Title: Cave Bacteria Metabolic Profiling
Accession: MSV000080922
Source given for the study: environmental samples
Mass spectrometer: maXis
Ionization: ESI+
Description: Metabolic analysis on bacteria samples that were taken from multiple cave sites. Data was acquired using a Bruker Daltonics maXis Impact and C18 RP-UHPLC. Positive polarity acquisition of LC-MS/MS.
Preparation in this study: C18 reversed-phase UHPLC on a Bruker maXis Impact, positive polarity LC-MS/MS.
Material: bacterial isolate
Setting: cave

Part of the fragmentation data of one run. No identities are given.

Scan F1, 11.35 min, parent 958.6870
115.074 31
117.095 29
118.094 21
157.104 31
157.123 23
158.125 26
175.133 38
176.133 21
186.124 29
206.137 36
215.144 32
233.174 61
235.160 26
244.168 29
293.203 29
313.201 23
331.206 21
367.268 22
389.253 29
447.294 83
448.296 33
505.333 38
563.378 53
621.419 69
622.427 20
677.420 19
679.456 100
680.459 26
735.501 22
737.501 64
738.499 38
795.544 39
796.565 22
853.583 52
854.590 18
911.634 23

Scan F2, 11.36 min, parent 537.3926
120.101 3
184.024 3
191.021 3
220.811 3
225.129 3
227.015 3
238.972 3
256.263 3
257.065 3
263.118 3
265.895 3
272.935 3
277.032 3
281.137 3
300.972 3
318.795 4
327.229 7
345.131 3
345.159 3
363.807 3
369.210 5
369.241 3
373.196 3
381.813 3
401.137 3
404.356 3
426.798 3
453.548 3
453.789 3
491.248 3
494.849 3
496.035 3
499.245 3
507.241 3
535.327 11
537.394 100

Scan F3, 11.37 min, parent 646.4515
115.077 31
117.092 38
175.131 37
197.110 22
233.172 29
255.159 30
313.196 58
313.699 27
322.201 24
331.204 22
342.213 37
350.225 23
351.224 47
371.239 28
380.242 63
380.743 24
389.248 71
409.265 61
409.768 43
438.288 89
438.786 35
447.292 100
467.307 27
496.330 52
505.332 46
506.348 36
516.344 29
524.335 28
525.343 26
554.366 42
563.373 85
621.411 64
622.419 24
641.424 23

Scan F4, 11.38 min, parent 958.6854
117.091 70
137.109 30
157.102 55
157.125 36
175.134 66
186.124 42
206.139 24
215.153 36
233.176 66
235.158 24
244.170 36
255.157 27
273.186 33
291.218 21
331.219 22
349.256 26
389.254 62
390.249 38
447.288 24
487.333 21
505.334 78
563.376 57
564.381 24
621.421 72
623.423 21
679.465 52
737.501 100
738.505 30
795.539 66
796.541 45
797.544 36
852.563 23
853.573 29
854.583 44
911.646 34
912.625 31

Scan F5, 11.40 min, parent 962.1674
117.090 2
157.100 3
175.136 4
177.119 2
186.124 3
187.131 2
206.137 2
235.159 2
273.190 3
313.198 2
389.254 3
447.290 4
505.335 2
563.377 2
564.383 2
621.417 3
622.431 3
679.458 4
680.457 2
737.494 2
738.508 5
795.542 2
853.583 3
854.580 2
911.628 3
960.149 2
960.663 100
962.166 25

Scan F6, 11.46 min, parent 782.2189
99.083 87
157.111 41
157.120 53
173.152 52
175.131 45
215.148 44
233.172 57
244.165 61
273.183 39
274.188 41
313.203 57
331.724 62
332.213 45
351.222 54
371.243 40
380.754 61
389.250 42
400.257 43
409.263 93
438.290 100
438.788 100
467.311 92
496.330 79
496.822 77
505.336 50
525.349 89
525.852 52
554.373 68
554.875 50
563.379 60
583.386 66
612.398 57
621.420 63
641.432 73
679.460 58
737.498 85

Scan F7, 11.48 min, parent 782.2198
99.078 82
115.076 45
117.092 47
157.102 34
176.133 63
186.122 47
233.176 52
244.162 51
261.273 33
327.229 39
343.071 33
371.237 39
380.245 67
389.249 71
409.264 100
409.765 87
445.272 35
447.292 44
467.305 38
488.322 40
496.328 85
496.839 48
505.329 62
525.343 63
525.852 40
526.345 62
554.367 77
563.376 49
583.406 84
612.912 56
619.392 36
679.453 41
728.010 43
729.003 40
737.501 42
739.492 35

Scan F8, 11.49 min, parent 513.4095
109.091 12
115.966 9
121.064 13
146.101 15
149.985 10
156.983 10
165.051 11
181.952 11
192.008 11
199.031 11
204.091 11
222.083 10
222.124 11
229.074 10
256.264 32
257.053 11
257.265 10
274.270 14
283.266 31
299.191 12
303.096 10
313.268 10
318.787 10
328.135 11
339.206 9
343.223 14
363.789 13
371.190 9
379.291 9
393.170 11
443.152 10
444.162 15
445.234 10
472.784 10
483.345 12
513.413 100

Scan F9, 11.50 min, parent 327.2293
98.961 5
115.963 12
118.968 10
126.969 12
174.991 7
187.877 6
192.121 6
192.871 7
199.028 6
202.871 7
203.870 7
204.850 8
206.861 7
208.861 5
210.883 15
211.880 9
212.879 17
213.882 7
215.890 14
216.884 9
217.883 10
220.871 10
222.867 6
228.900 10
229.025 6
230.869 9
233.897 27
235.900 7
237.893 6
238.878 11
243.889 6
245.879 6
261.898 11
262.889 8
325.214 21
327.231 100

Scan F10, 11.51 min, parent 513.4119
88.078 8
102.092 7
111.114 7
113.103 10
190.046 7
190.902 7
209.030 6
210.130 8
211.151 7
216.075 7
256.260 15
257.265 9
274.279 13
281.183 6
283.260 28
299.209 6
300.196 6
303.089 14
305.096 7
343.178 11
346.116 9
347.222 7
367.157 8
377.219 7
390.224 7
401.133 8
409.983 7
412.107 9
422.432 7
426.441 9
432.960 8
437.177 6
509.746 8
511.309 7
511.390 11
513.409 100

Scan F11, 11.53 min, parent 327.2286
115.965 9
116.974 6
117.959 7
157.023 7
158.013 6
159.001 7
161.092 6
185.022 6
192.870 18
194.870 9
197.883 6
204.870 6
210.884 23
212.887 8
215.893 10
217.886 16
220.871 12
228.895 8
230.876 8
230.885 9
231.868 7
232.859 10
233.899 29
235.896 20
236.899 10
238.880 14
241.158 7
243.886 17
245.879 8
251.908 6
256.889 15
262.895 10
263.895 6
273.191 6
325.213 21
327.229 100

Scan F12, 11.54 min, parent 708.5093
137.051 3
147.993 2
255.157 3
291.236 4
292.229 2
341.935 4
361.187 2
373.200 3
383.137 3
388.091 2
439.069 3
439.203 22
440.207 5
468.898 3
474.432 3
495.265 66
496.265 34
496.348 2
497.273 4
549.128 3
551.327 88
552.232 3
552.329 40
553.333 8
607.390 100
608.315 2
608.391 47
608.586 3
609.401 12
663.379 3
663.452 83
663.570 3
664.454 40
665.459 11
705.484 3
708.503 4

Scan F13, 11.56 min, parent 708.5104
90.976 3
161.872 3
178.133 3
372.421 3
373.236 3
383.142 3
437.189 3
439.205 25
440.208 5
490.226 3
495.265 92
495.342 3
496.270 29
497.275 7
510.294 3
535.482 4
536.457 4
551.327 100
551.407 4
552.330 53
552.425 5
553.333 14
554.334 3
564.507 3
607.389 88
607.474 4
608.393 37
609.394 6
609.516 3
611.134 3
663.453 74
664.452 41
665.459 10
667.496 3
706.509 5
708.502 4

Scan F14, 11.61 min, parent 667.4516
108.084 7
117.094 9
120.968 7
155.111 8
175.137 15
219.086 7
331.210 12
350.713 7
351.220 11
380.238 10
381.251 20
382.119 8
409.263 13
409.766 7
410.276 7
423.266 8
438.285 27
438.782 10
440.204 13
445.277 8
447.291 10
457.791 8
467.804 11
496.270 8
496.331 8
496.826 13
505.336 11
525.351 9
525.848 7
563.372 10
583.911 7
619.410 10
648.101 13
662.554 7
665.409 9
667.450 100

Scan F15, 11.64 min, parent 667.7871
117.089 4
175.131 5
331.213 7
343.225 4
365.301 5
371.242 7
372.246 5
380.247 7
380.337 4
389.252 11
409.266 9
429.282 4
438.289 7
438.788 5
447.293 7
448.297 6
467.316 8
496.326 7
503.308 4
505.336 6
525.349 8
525.850 5
554.360 5
563.370 10
621.425 5
622.411 6
622.448 7
632.432 4
648.318 5
667.786 100

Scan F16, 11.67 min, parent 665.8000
117.091 43
176.135 33
197.116 60
215.143 43
233.173 36
255.155 50
273.192 29
380.239 49
389.255 61
409.266 52
409.766 32
438.284 47
438.797 38
439.302 51
447.292 100
458.303 32
467.306 33
467.807 31
496.334 32
496.826 35
505.333 65
525.355 38
545.354 31
552.341 34
554.366 49
554.887 33
563.379 83
564.384 32
574.382 35
582.874 34
603.424 28
621.421 46

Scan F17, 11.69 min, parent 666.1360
115.073 36
117.093 46
173.120 45
215.146 63
233.172 45
351.223 39
371.237 92
389.252 55
409.267 66
409.768 73
429.283 34
438.282 97
438.787 90
447.289 77
467.305 100
495.259 46
496.333 33
496.827 36
503.310 57
505.335 51
524.341 38
525.343 41
525.847 30
545.360 51
554.384 88
554.867 45
563.378 42
564.392 31
583.392 41
612.417 31
612.905 53
621.425 69
640.429 32

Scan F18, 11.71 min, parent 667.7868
99.083 5
117.092 4
175.134 3
331.206 5
343.227 3
351.222 6
371.744 3
380.245 9
380.755 5
389.252 14
408.267 4
409.267 8
429.279 3
437.274 3
438.289 4
439.294 3
447.295 10
448.295 4
467.309 5
467.814 5
496.340 3
496.830 5
505.333 9
506.341 4
516.355 4
525.347 7
545.362 3
554.369 4
563.375 8
583.389 3
583.885 3
603.404 4
621.421 6
622.411 4
666.216 3
667.787 100

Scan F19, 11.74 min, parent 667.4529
117.090 4
158.108 2
175.130 2
186.123 3
215.148 3
233.178 2
255.155 4
313.199 3
322.201 2
327.229 2
331.208 2
342.218 4
343.214 2
351.229 2
351.724 3
380.241 3
389.248 13
390.252 2
408.263 3
409.267 6
409.770 3
438.284 11
447.287 6
467.313 3
496.833 2
505.332 4
524.345 2
545.364 2
554.874 3
561.360 3
563.374 4
621.415 6
622.425 2
667.451 100

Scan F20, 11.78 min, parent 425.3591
117.976 8
118.982 9
125.055 8
125.986 8
133.004 9
140.996 10
149.015 9
157.013 8
160.988 9
161.097 8
170.996 23
173.009 16
174.989 21
176.984 13
184.128 11
185.010 20
186.982 9
189.007 20
197.051 11
197.068 17
199.021 9
201.028 14
203.022 10
213.034 12
219.033 9
221.153 10
237.156 11
257.088 14
265.098 9
267.095 9
285.224 8
289.135 14
337.162 9
341.210 11
359.210 12
425.357 100

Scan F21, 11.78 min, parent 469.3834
114.958 5
119.960 7
130.998 5
142.085 5
144.013 7
164.031 5
170.993 5
173.133 6
175.011 5
180.988 6
182.014 6
185.012 10
189.007 7
199.006 4
201.016 5
204.034 5
206.024 5
209.062 5
209.151 5
215.024 6
219.136 7
225.067 7
227.048 8
235.015 6
237.114 5
238.115 5
290.116 5
313.183 7
342.178 5
354.763 6
381.268 5
395.108 5
413.027 6
466.525 11
467.531 5
469.383 100

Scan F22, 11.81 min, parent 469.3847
128.968 5
131.001 6
140.071 12
141.019 8
142.016 5
158.962 7
167.034 11
169.012 6
174.986 7
178.085 6
181.034 6
181.052 5
183.050 5
189.004 12
191.010 6
199.020 10
200.028 6
208.120 6
218.037 6
221.106 5
225.094 6
226.103 6
229.053 5
233.078 6
251.065 5
255.084 6
263.163 5
299.133 5
338.346 6
374.237 7
407.118 5
411.179 6
467.287 6
467.384 6
467.651 6
469.384 100

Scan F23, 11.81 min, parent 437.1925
97.109 16
113.130 13
132.100 13
142.994 11
152.007 15
157.014 19
158.992 13
173.010 12
174.991 11
183.069 12
184.987 11
188.027 11
199.004 11
199.054 12
201.019 12
211.148 11
213.172 11
214.253 17
220.058 11
226.964 13
229.162 14
233.099 15
248.094 13
267.082 13
267.124 14
283.120 14
289.115 17
297.132 13
303.120 16
327.221 11
331.181 15
368.194 12
375.180 23
381.319 12
393.127 12
437.194 100

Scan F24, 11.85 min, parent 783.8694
117.120 9
157.098 13
157.122 7
244.162 7
256.158 8
313.202 11
342.229 9
371.251 11
380.254 8
380.752 9
409.262 11
438.287 13
438.782 13
447.283 8
467.313 19
496.328 16
496.825 8
497.328 12
505.330 8
525.357 18
525.841 12
526.846 9
554.368 12
563.382 10
583.394 9
621.413 8
622.439 9
632.949 8
642.421 7
670.472 9
679.459 12
731.850 8
734.778 8
737.496 8
738.492 10
783.870 100

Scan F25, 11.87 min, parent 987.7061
115.075 25
117.090 100
159.140 24
173.119 28
175.133 56
176.130 32
177.115 24
186.124 57
187.126 28
206.138 27
215.154 56
233.171 40
235.158 24
274.207 26
302.205 38
331.206 82
332.199 24
350.263 31
389.252 56
390.254 29
447.290 48
448.283 30
505.332 39
563.371 69
563.408 34
621.416 47
622.420 26
679.463 34
680.452 34
737.501 34
795.544 70
796.544 40
853.572 33
854.596 27
911.631 45
969.678 28

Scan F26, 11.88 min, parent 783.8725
97.068 6
99.081 12
101.104 6
117.091 8
247.822 6
273.183 12
313.197 7
351.225 7
371.242 6
375.234 8
380.246 14
389.243 9
438.789 11
439.794 9
448.297 9
458.304 6
458.809 6
467.307 6
467.811 15
496.327 9
496.828 12
525.341 6
525.855 8
526.359 7
554.366 11
583.386 9
621.406 8
622.423 8
641.933 9
679.455 9
699.479 13
737.509 7
738.318 7
745.426 6
757.517 8
783.871 100

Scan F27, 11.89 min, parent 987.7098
99.082 35
116.092 28
133.091 30
175.132 44
186.125 56
206.140 54
253.192 33
273.191 46
291.212 27
293.198 59
321.241 28
380.768 30
389.256 44
390.334 29
447.298 28
503.309 31
505.336 95
506.351 34
545.359 34
563.382 66
563.426 40
621.417 50
622.424 53
679.456 54
679.614 28
680.231 46
680.476 27
681.461 30
737.286 31
737.502 79
738.518 32
795.550 35
796.546 37
798.553 31
853.580 32
911.616 100

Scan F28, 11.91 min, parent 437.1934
105.070 10
109.064 11
115.073 10
125.088 13
139.010 11
142.991 14
145.180 12
168.006 12
173.008 17
174.986 12
181.047 22
191.006 9
202.105 9
203.147 9
209.079 12
211.151 9
226.216 11
234.160 9
239.058 9
241.078 9
281.113 11
291.085 10
298.113 10
299.058 11
299.133 10
303.117 18
313.166 11
315.151 10
315.188 10
327.235 9
331.182 11
345.074 10
348.005 9
363.203 14
420.294 9
437.194 100

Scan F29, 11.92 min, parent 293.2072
97.072 10
98.957 10
115.965 100
116.003 8
116.966 9
117.069 11
117.961 50
118.965 9
119.954 18
135.972 15
147.119 8
151.868 9
156.090 10
158.964 13
159.117 11
161.092 9
166.013 9
167.952 10
202.131 7
211.943 17
213.939 9
226.869 8
228.158 8
229.959 8
231.963 18
246.091 9
247.968 9
248.965 8
249.107 8
259.116 10
265.085 9
265.114 12
271.024 8
291.122 8
291.153 9
293.209 12

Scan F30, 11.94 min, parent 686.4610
60.971 47
137.111 55
147.001 40
161.059 39
185.119 34
205.052 44
272.180 45
318.248 34
321.697 37
331.106 38
341.274 45
365.210 39
370.237 35
399.260 36
438.286 38
446.269 35
447.296 50
461.183 35
467.292 34
467.823 61
468.296 38
495.323 40
496.320 36
503.316 58
525.347 36
612.901 42
612.933 44
662.898 43
667.449 100
667.789 80
668.110 51
668.482 34
668.796 41
678.451 36
680.452 34
683.365 45

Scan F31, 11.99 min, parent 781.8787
115.077 45
117.090 100
174.065 53
179.148 46
198.118 43
206.138 44
215.140 42
244.165 44
256.167 44
302.202 49
313.199 51
327.225 62
331.192 43
342.733 49
351.220 44
352.226 58
380.243 76
380.744 72
389.247 87
408.257 89
409.773 50
437.280 44
468.407 47
496.315 81
503.320 44
505.333 49
505.366 42
554.876 85
583.892 65
612.911 44
621.415 63
667.444 47
718.852 44
778.687 56
779.219 46
779.497 56

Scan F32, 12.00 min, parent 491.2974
107.968 8
117.058 8
147.080 9
174.018 9
184.981 9
186.042 12
186.064 10
191.100 10
193.009 9
211.032 8
212.073 10
212.911 10
217.078 10
229.143 9
233.117 11
285.019 11
308.809 7
321.135 17
321.241 8
323.142 10
323.167 8
327.233 9
330.231 8
343.216 15
346.230 7
363.173 8
365.149 21
369.033 9
402.041 9
405.976 9
415.297 8
449.291 9
454.276 8
488.362 9
489.334 11
491.295 100

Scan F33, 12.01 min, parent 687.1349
115.071 10
186.126 20
234.172 10
279.164 9
301.137 10
301.175 9
312.182 10
313.194 9
342.262 10
343.224 21
351.226 15
352.234 10
363.040 10
371.741 12
380.248 9
390.248 11
408.254 11
409.264 15
438.277 10
438.795 9
447.295 19
458.297 15
467.311 16
472.249 9
475.659 9
488.828 10
496.318 11
496.828 9
505.344 10
564.378 10
621.414 23
631.922 10
679.454 15
681.475 14
685.433 71
687.136 100

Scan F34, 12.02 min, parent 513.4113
88.078 8
100.948 6
126.039 6
140.071 6
169.036 5
189.007 6
211.030 5
233.076 12
237.101 6
241.050 5
255.237 5
256.262 28
257.264 10
258.265 6
274.280 5
283.265 5
285.298 5
300.196 5
303.229 5
313.183 6
314.218 5
327.153 5
328.229 5
331.221 6
343.223 9
347.185 5
349.159 5
349.277 5
377.181 7
383.219 5
400.285 6
426.084 6
442.801 5
445.083 6
473.381 5
513.412 100

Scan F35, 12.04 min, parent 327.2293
65.929 5
115.963 9
116.955 4
116.974 4
131.970 5
151.014 5
158.969 4
192.872 5
193.875 6
194.871 5
195.128 4
199.023 5
202.866 5
210.885 6
212.877 6
215.889 25
216.887 7
217.884 4
220.867 13
222.866 6
228.896 9
233.897 12
234.899 5
235.900 7
237.089 4
238.880 5
240.873 6
243.892 4
251.918 4
256.889 4
261.164 4
261.899 5
263.893 4
285.191 4
325.213 17
327.228 100

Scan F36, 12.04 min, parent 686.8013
117.091 6
157.101 6
157.123 6
163.017 6
172.987 5
186.124 5
215.156 8
331.205 7
343.224 7
351.220 8
371.233 6
373.224 5
379.230 6
381.751 6
408.245 6
408.275 6
409.765 8
428.332 6
447.293 7
448.293 5
467.307 10
495.305 6
496.320 14
505.333 10
507.348 7
524.340 6
525.354 6
539.237 6
563.378 7
645.384 5
667.458 5
671.463 6
679.467 10
683.406 6
686.801 100

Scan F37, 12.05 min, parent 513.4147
154.088 7
161.061 6
193.048 8
195.130 7
226.186 6
244.958 9
253.869 6
256.260 16
274.949 6
275.288 8
276.970 7
283.262 12
301.206 8
304.937 6
311.157 8
311.295 9
312.171 7
327.164 6
327.225 7
327.268 6
328.228 7
331.272 6
340.177 8
342.181 7
346.146 9
349.278 8
355.198 9
355.264 10
396.211 7
399.208 6
403.234 6
409.231 8
478.281 7
510.390 9
510.527 8
513.412 100

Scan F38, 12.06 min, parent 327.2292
101.961 6
104.984 5
115.967 6
118.982 6
146.007 6
147.015 5
147.085 5
158.965 5
174.993 9
194.868 5
204.868 5
211.894 5
212.879 6
215.891 13
215.941 5
216.882 5
216.900 7
217.886 6
220.866 15
221.871 7
222.865 13
228.892 14
233.901 12
235.895 9
243.923 5
244.885 6
245.882 10
246.035 5
251.908 4
261.895 13
269.151 5
282.334 4
309.197 5
311.297 5
325.215 21
327.228 100

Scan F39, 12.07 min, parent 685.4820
117.091 100
175.130 46
186.130 40
197.115 59
215.153 39
233.171 58
273.185 38
313.193 57
332.138 43
351.245 38
351.731 59
380.246 40
380.738 98
389.255 45
397.772 46
409.265 81
409.767 47
429.275 96
437.376 38
437.775 39
438.280 51
438.792 49
447.292 76
467.309 46
487.310 59
495.331 52
496.327 71
505.334 70
546.374 66
583.885 56
621.412 45
642.433 60
661.450 52
679.460 77
680.474 42
683.367 40

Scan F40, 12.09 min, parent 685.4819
99.080 67
117.090 44
157.100 35
186.125 63
215.142 46
233.177 39
351.223 56
359.033 39
380.248 61
381.758 58
389.247 38
409.266 83
409.767 34
438.282 52
438.785 32
447.296 75
467.300 41
467.809 35
468.343 35
495.317 35
496.336 88
496.832 47
505.330 59
506.324 44
516.354 46
525.858 49
554.377 81
563.379 50
564.385 74
621.419 100
679.454 65
680.472 42
682.185 40
683.373 59
